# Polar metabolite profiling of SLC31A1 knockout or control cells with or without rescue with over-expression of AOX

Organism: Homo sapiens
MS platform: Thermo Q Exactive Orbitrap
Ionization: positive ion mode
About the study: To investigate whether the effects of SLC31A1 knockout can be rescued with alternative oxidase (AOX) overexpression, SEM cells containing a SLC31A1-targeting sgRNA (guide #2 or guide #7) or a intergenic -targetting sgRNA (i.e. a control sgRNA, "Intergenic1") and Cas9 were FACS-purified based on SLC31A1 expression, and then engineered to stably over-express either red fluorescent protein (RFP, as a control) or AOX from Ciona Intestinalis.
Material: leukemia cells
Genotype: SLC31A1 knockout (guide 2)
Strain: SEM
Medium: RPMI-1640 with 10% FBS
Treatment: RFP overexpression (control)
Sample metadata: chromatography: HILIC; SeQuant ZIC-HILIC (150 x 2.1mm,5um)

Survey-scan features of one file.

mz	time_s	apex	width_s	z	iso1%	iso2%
428.138	536	2.7e5	37	-	-	-
347.058	536	2.3e5	19	-	-	-
442.118	536	1.6e5	19	-	-	-
398.127	536	1.6e5	82	-	-	-
403.083	536	1.5e5	37	-	-	-
429.059	536	1.5e5	27	-	-	-
351.042	536	1.5e5	9	-	-	-
147.123	536	1.4e5	10	-	-	-
410.072	536	1.2e5	15	-	-	-
435.018	536	1.1e5	16	-	-	-
225.039	536	9.6e4	28	-	-	-
507.126	536	8.8e4	7	-	-	-
366.101	536	8.7e4	19	-	-	-
144.982	538	3.0e5	68	-	-	-
385.134	538	2.1e5	24	-	-	-
73.789	538	1.8e5	6	-	-	-
327.070	538	1.7e5	13	-	-	-
151.096	538	1.2e5	184	-	-	-
531.157	538	1.1e5	12	-	-	-
219.061	538	9.9e4	9	-	-	-
124.063	538	9.8e4	31	-	-	-
311.050	538	9.7e4	6	-	-	-
365.105	538	8.8e4	25	-	-	-
363.091	539	3.5e5	27	-	-	-
375.039	539	3.3e5	27	-	-	-
281.061	539	2.2e5	44	-	-	-
848.124	539	1.8e5	12	-	-	-
85.052	539	1.5e5	13	-	-	-
396.112	539	1.4e5	71	-	-	-
178.123	539	1.2e5	12	-	-	-
375.051	539	6.9e4	12	-	-	-
158.154	541	3.2e5	179	-	-	-
73.790	541	2.4e5	9	-	-	-
200.055	541	2.0e5	27	-	-	-
153.066	541	1.9e5	37	-	-	-
200.068	541	1.7e5	9	-	-	-
102.128	541	1.6e5	36	-	-	-
789.124	541	1.3e5	12	-	-	-
321.079	541	1.3e5	38	-	-	-
363.113	541	1.3e5	28	-	-	-
314.134	541	1.1e5	36	-	-	-
146.081	541	1.0e5	31	-	-	-
299.072	541	9.4e4	19	-	-	-
434.110	541	8.0e4	30	-	-	-
130.060	542	1.7e5	12	-	-	-
330.064	542	1.3e5	33	-	-	-
686.091	542	1.1e5	15	-	-	-
285.071	542	8.9e4	16	-	-	-
172.116	542	6.6e4	16	-	-	-
157.061	544	3.5e5	13	-	-	-
134.058	544	3.0e5	12	-	-	-
190.119	544	1.3e5	13	-	-	-
409.096	544	8.4e4	33	-	-	-
88.039	545	3.7e5	12	-	-	-
74.023	545	3.5e5	9	-	-	-
181.097	545	2.4e5	24	-	-	-
492.114	545	1.8e5	13	-	-	-
231.061	545	1.5e5	12	-	-	-
457.129	545	1.4e5	9	-	-	-
394.144	545	1.0e5	34	-	-	-
214.082	545	1.0e5	18	-	-	-
346.112	545	1.0e5	40	-	-	-
543.167	547	2.5e5	15	-	-	-
369.052	547	1.7e5	27	-	-	-
272.087	547	1.4e5	21	-	-	-
381.112	547	1.4e5	28	-	-	-
328.076	547	1.4e5	13	-	-	-
254.087	547	1.3e5	15	-	-	-
387.102	547	9.4e4	12	-	-	-
331.064	547	6.2e4	15	-	-	-
410.128	548	3.2e5	37	-	-	-
364.097	548	2.3e5	18	-	-	-
380.117	548	2.1e5	43	-	-	-
407.128	548	1.3e5	49	-	-	-
400.097	548	1.3e5	13	-	-	-
421.107	548	1.0e5	39	-	-	-
228.098	548	1.0e5	39	-	-	-
333.102	548	9.8e4	13	-	-	-
172.153	548	9.8e4	36	-	-	-
235.092	548	9.6e4	18	-	-	-
323.144	548	9.0e4	15	-	-	-
262.103	548	8.6e4	21	-	-	-
241.082	548	7.8e4	24	-	-	-
360.139	550	1.5e5	25	-	-	-
420.124	550	1.5e5	18	-	-	-
432.123	550	1.3e5	10	-	-	-
301.066	550	9.0e4	9	-	-	-
253.092	550	8.9e4	12	-	-	-
143.154	550	8.6e4	27	-	-	-
209.044	550	8.5e4	18	-	-	-
402.112	550	8.3e4	15	-	-	-
381.101	550	5.6e4	9	-	-	-
301.052	551	3.3e5	15	-	-	-
164.055	551	3.1e5	13	-	-	-
238.092	551	2.9e5	21	-	-	-
144.066	551	2.9e5	19	-	-	-
666.130	551	2.8e5	10	1	24	-
316.063	551	2.6e5	12	-	-	-
407.080	551	1.6e5	30	-	-	-
449.089	551	1.6e5	30	-	-	-
473.118	551	1.4e5	12	-	-	-
308.097	551	1.3e5	37	-	-	-
329.047	551	1.3e5	18	-	-	-
267.097	551	1.2e5	12	-	-	-
318.092	551	9.7e4	16	-	-	-
317.047	551	8.7e4	12	-	-	-
333.069	551	8.4e4	6	-	-	-
373.074	551	8.3e4	85	-	-	-
351.138	551	7.5e4	22	-	-	-
344.096	551	6.5e4	10	-	-	-
213.160	551	5.5e4	15	-	-	-
323.107	553	3.5e5	21	-	-	-
224.076	553	2.9e5	13	-	-	-
172.060	553	2.8e5	24	-	-	-
340.086	553	2.7e5	15	-	-	-
347.059	553	2.2e5	16	-	-	-
127.039	553	2.0e5	16	-	-	-
363.052	553	1.8e5	30	-	-	-
386.118	553	1.6e5	22	-	-	-
569.143	553	1.3e5	16	-	-	-
266.134	553	1.3e5	33	-	-	-
345.042	553	1.2e5	15	-	-	-
305.086	553	1.0e5	25	-	-	-
345.079	553	9.3e4	31	-	-	-
216.050	553	9.1e4	13	-	-	-
350.107	553	8.7e4	16	-	-	-
451.106	553	7.1e4	16	-	-	-
361.182	554	3.6e5	13	-	-	-
389.070	554	9.2e4	18	-	-	-
365.069	554	8.0e4	18	-	-	-
486.145	554	6.8e4	15	-	-	-
180.087	556	3.1e5	19	-	-	-
265.111	557	3.0e5	31	-	-	-
412.040	557	1.3e5	15	-	-	-
554.132	557	1.2e5	10	-	-	-
365.126	557	1.0e5	16	-	-	-
395.127	557	6.3e4	6	-	-	-
110.057	559	3.5e5	18	-	-	-
101.060	559	1.7e5	18	-	-	-
494.149	559	1.6e5	9	-	-	-
232.093	559	1.5e5	18	-	-	-
88.112	559	1.5e5	34	-	-	-
227.114	559	1.2e5	12	-	-	-
556.148	559	1.1e5	15	-	-	-
384.113	559	1.0e5	13	-	-	-
358.097	559	8.5e4	18	-	-	-
175.071	559	8.2e4	12	-	-	-
480.133	559	7.8e4	18	-	-	-
422.139	559	7.8e4	19	-	-	-
237.108	559	7.3e4	15	-	-	-
148.070	560	1.9e5	10	-	-	-
130.058	560	1.4e5	10	-	-	-
148.048	560	1.3e5	12	-	-	-
512.123	560	1.1e5	7	-	-	-
279.158	560	8.5e4	25	-	-	-
332.144	560	8.0e4	22	-	-	-
190.050	560	7.3e4	24	-	-	-
470.113	560	7.0e4	9	-	-	-
537.042	562	3.2e5	19	1	21	-
85.028	562	1.8e5	13	-	-	-
317.081	562	1.8e5	9	-	-	-
371.040	562	1.4e5	9	-	-	-
227.103	562	1.2e5	25	-	-	-
507.113	562	1.2e5	10	-	-	-
528.156	562	1.1e5	9	-	-	-
315.079	562	1.1e5	34	-	-	-
253.104	562	1.0e5	36	-	-	-
205.191	562	1.0e5	21	-	-	-
85.052	562	9.3e4	12	-	-	-
574.159	562	8.8e4	16	-	-	-
602.155	562	8.7e4	16	-	-	-
421.334	562	8.2e4	13	-	-	-
470.149	562	7.6e4	12	-	-	-
130.034	562	6.6e4	12	-	-	-
461.358	562	5.9e4	13	-	-	-
510.145	562	5.0e4	12	-	-	-
100.087	563	4.3e5	15	-	-	-
295.112	563	3.4e5	47	-	-	-
153.071	563	1.7e5	10	-	-	-
238.045	563	1.6e5	9	-	-	-
247.166	563	1.4e5	88	-	-	-
89.055	563	1.3e5	12	-	-	-
177.090	563	1.1e5	13	-	-	-
164.103	563	1.1e5	10	-	-	-
216.086	563	9.3e4	9	-	-	-
449.103	563	9.3e4	18	-	-	-
245.113	563	8.5e4	15	-	-	-
177.160	563	7.7e4	10	-	-	-
119.082	563	7.4e4	16	-	-	-
208.154	563	6.9e4	7	-	-	-
161.165	563	6.3e4	9	-	-	-
132.102	563	6.1e4	25	-	-	-
268.129	563	5.1e4	9	-	-	-
475.047	565	2.1e5	10	-	-	-
146.165	565	1.9e5	21	-	-	-
197.092	565	1.7e5	39	-	-	-
150.076	565	1.3e5	12	-	-	-
226.038	565	1.2e5	9	-	-	-
351.042	565	1.0e5	7	-	-	-
130.091	565	1.0e5	9	-	-	-
244.165	565	9.6e4	30	-	-	-
132.056	565	9.0e4	10	-	-	-
80.049	565	8.4e4	18	-	-	-
242.077	565	8.2e4	12	-	-	-
141.138	565	6.1e4	13	-	-	-
190.082	566	1.5e5	31	-	-	-
399.249	566	1.0e5	70	-	-	-
401.069	566	1.0e5	40	-	-	-
526.140	566	7.4e4	21	-	-	-
538.135	568	1.3e5	6	-	-	-
90.091	568	1.2e5	68	-	-	-
423.124	568	6.9e4	12	-	-	-
399.128	569	2.1e5	9	-	-	-
340.027	569	1.6e5	39	-	-	-
230.140	569	1.0e5	36	-	-	-
114.055	569	6.6e4	13	-	-	-
184.089	571	3.9e5	15	-	-	-
184.045	571	3.5e5	12	-	-	-
166.026	571	3.4e5	19	-	-	-
389.120	571	3.0e5	9	-	-	-
71.072	571	2.5e5	7	-	-	-
516.152	571	2.3e5	15	-	-	-
280.136	571	1.6e5	58	-	-	-
122.071	571	1.1e5	22	-	-	-
144.138	571	9.7e4	287	-	-	-
139.087	571	8.4e4	51	-	-	-
110.060	571	5.5e4	16	-	-	-
427.104	572	4.4e5	7	-	-	-
242.126	572	4.0e5	15	-	-	-
710.112	574	4.1e5	15	1	44	-
80.973	574	2.5e5	13	-	-	-
321.053	574	1.8e5	15	-	-	-
76.458	574	7.9e4	10	-	-	-
89.071	574	7.5e4	250	-	-	-
168.085	574	6.3e4	90	-	-	-
134.045	575	4.1e5	10	-	-	-
691.132	575	4.1e5	13	1	41	-
222.029	575	3.7e5	15	-	-	-
463.088	575	2.6e5	16	-	-	-
76.458	575	1.6e5	9	-	-	-
660.143	575	1.4e5	13	-	-	-
376.025	575	1.3e5	7	-	-	-
127.050	575	7.9e4	94	-	-	-
80.972	575	7.0e4	13	-	-	-
113.107	577	2.7e5	319	-	-	-
368.117	577	2.0e5	39	-	-	-
263.049	577	1.9e5	21	-	-	-
122.096	577	1.9e5	51	-	-	-
306.074	577	1.8e5	12	-	-	-
345.104	577	1.3e5	9	-	-	-
172.153	577	1.2e5	488	-	-	-
126.003	577	9.4e4	12	-	-	-
428.091	577	8.0e4	22	-	-	-
113.071	577	6.2e4	13	-	-	-
264.047	578	1.8e5	16	-	-	-
264.054	578	1.2e5	19	-	-	-
298.096	578	1.1e5	24	-	-	-
279.070	578	7.3e4	9	-	-	-
184.092	579	2.8e5	16	-	-	-
186.052	579	2.0e5	13	-	-	-
229.082	579	1.2e5	36	-	-	-
376.096	579	9.4e4	18	-	-	-
172.072	581	2.4e5	28	-	-	-
132.077	581	2.3e5	6	-	-	-
95.060	581	1.5e5	34	-	-	-
262.092	581	1.4e5	21	-	-	-
201.087	581	1.4e5	18	-	-	-
216.087	581	1.3e5	21	-	-	-
178.123	581	1.0e5	98	-	-	-
127.039	581	7.9e4	34	-	-	-
182.165	581	6.7e4	13	-	-	-
332.097	581	6.4e4	37	-	-	-
721.501	581	5.9e4	10	-	-	-
195.003	582	2.7e5	9	-	-	-
356.086	582	2.7e5	10	-	-	-
378.067	582	2.6e5	10	-	-	-
156.029	582	1.4e5	10	-	-	-
180.066	582	1.3e5	33	-	-	-
339.069	582	1.2e5	30	-	-	-
172.061	582	8.9e4	10	-	-	-
355.067	582	6.9e4	6	-	-	-
163.133	582	5.7e4	15	-	-	-
114.091	584	3.6e5	24	-	-	-
140.011	584	3.2e5	13	-	-	-
162.055	584	1.4e5	42	-	-	-
336.139	584	1.4e5	12	-	-	-
277.055	584	1.2e5	22	-	-	-
311.108	584	1.1e5	33	-	-	-
416.052	584	8.1e4	9	-	-	-
415.081	584	8.1e4	13	-	-	-
431.092	584	7.5e4	19	-	-	-
157.134	584	5.8e4	109	-	-	-
72.044	585	9.9e4	12	-	-	-
195.076	585	9.9e4	39	-	-	-
479.074	585	9.7e4	7	-	-	-
141.139	585	9.4e4	262	-	-	-
933.098	585	7.5e4	9	-	-	-
289.103	585	7.5e4	15	-	-	-
161.128	587	1.2e5	18	-	-	-
622.028	587	1.2e5	9	-	-	-
259.092	587	1.1e5	62	-	-	-
188.055	587	7.5e4	47	-	-	-
229.199	587	6.9e4	10	-	-	-
363.091	587	5.9e4	7	-	-	-
423.124	587	5.8e4	80	-	-	-
268.103	588	1.5e5	33	-	-	-
600.049	588	1.4e5	12	-	-	-
296.130	588	1.2e5	181	-	-	-
244.092	588	9.6e4	31	-	-	-
451.021	588	9.4e4	28	-	-	-
331.065	588	9.1e4	30	-	-	-
357.139	588	9.0e4	16	-	-	-
194.045	588	8.7e4	15	-	-	-
398.128	588	6.0e4	60	-	-	-
366.082	588	5.4e4	6	-	-	-
154.050	588	4.8e4	10	-	-	-
189.196	590	4.2e5	71	-	-	-
273.119	590	3.7e5	34	1	16	-
212.055	590	2.9e5	18	-	-	-
932.095	590	1.9e5	16	-	-	-
166.127	590	1.5e5	16	-	-	-
182.045	590	1.2e5	19	-	-	-
222.097	590	1.0e5	45	-	-	-
433.329	590	9.3e4	27	-	-	-
574.159	590	8.7e4	63	-	-	-
235.056	590	7.0e4	9	-	-	-
110.058	590	6.9e4	15	-	-	-
149.067	590	5.8e4	10	-	-	-
332.144	590	5.7e4	16	-	-	-
192.087	590	4.8e4	10	-	-	-
156.102	590	4.4e4	13	-	-	-
210.061	591	4.3e5	30	-	-	-
642.029	591	2.5e5	13	-	-	-
450.004	591	2.5e5	13	1	22	-
509.042	591	2.0e5	15	1	33	-
506.013	591	1.6e5	28	-	-	-
602.155	591	1.4e5	27	-	-	-
205.082	591	1.1e5	18	-	-	-
344.107	591	1.1e5	33	-	-	-
124.039	591	9.2e4	36	-	-	-
361.134	591	8.3e4	18	-	-	-
660.041	591	6.2e4	7	-	-	-
150.055	591	5.4e4	33	-	-	-
113.071	591	5.1e4	19	-	-	-
167.068	593	2.7e5	18	-	-	-
347.096	593	2.2e5	18	-	-	-
277.150	593	1.8e5	15	-	-	-
877.038	593	1.7e5	16	-	-	-
97.028	593	1.6e5	15	-	-	-
72.044	593	1.5e5	13	-	-	-
489.114	593	1.3e5	9	-	-	-
97.027	593	7.0e4	13	-	-	-
139.050	593	7.0e4	77	-	-	-
479.129	593	5.0e4	10	-	-	-
276.118	594	1.7e5	19	-	-	-
315.058	594	1.7e5	12	-	-	-
392.117	594	1.6e5	46	-	-	-
428.011	594	1.2e5	15	-	-	-
170.096	594	1.2e5	524	-	-	-
593.099	594	1.2e5	9	-	-	-
365.118	594	9.6e4	29	-	-	-
352.122	594	9.4e4	16	-	-	-
752.064	594	8.1e4	10	-	-	-
427.996	594	6.8e4	9	-	-	-
233.077	594	6.3e4	68	-	-	-
425.128	594	5.9e4	31	-	-	-
791.149	594	5.9e4	6	-	-	-
351.091	594	5.8e4	57	-	-	-
154.061	594	4.7e4	19	-	-	-
340.113	594	4.5e4	9	-	-	-
138.055	596	3.5e5	16	-	-	-
625.111	596	2.9e5	12	-	-	-
166.061	596	1.6e5	22	-	-	-
465.991	596	1.1e5	21	-	-	-
212.043	596	1.0e5	10	-	-	-
773.145	596	9.9e4	10	-	-	-
309.226	596	7.7e4	86	-	-	-
166.050	596	6.8e4	24	-	-	-
159.186	596	6.7e4	235	-	-	-
278.123	596	6.5e4	10	-	-	-
721.501	596	5.1e4	26	-	-	-
228.098	596	4.5e4	9	-	-	-
166.065	597	3.8e5	19	-	-	-
260.076	597	3.8e5	30	-	-	-
155.045	597	1.5e5	77	-	-	-
260.053	597	1.2e5	13	-	-	-
74.023	597	9.9e4	25	-	-	-
230.140	597	9.4e4	112	-	-	-
405.008	597	9.2e4	12	-	-	-
375.149	597	6.6e4	44	-	-	-
350.107	597	6.1e4	65	-	-	-
362.107	597	5.7e4	77	-	-	-
455.121	597	4.7e4	9	-	-	-
234.108	599	2.6e5	21	-	-	-
215.055	599	2.1e5	15	-	-	-
451.118	599	1.4e5	30	-	-	-
255.064	599	1.0e5	13	-	-	-
197.045	599	6.3e4	50	-	-	-
205.191	599	6.1e4	85	-	-	-
365.105	599	6.1e4	29	-	-	-
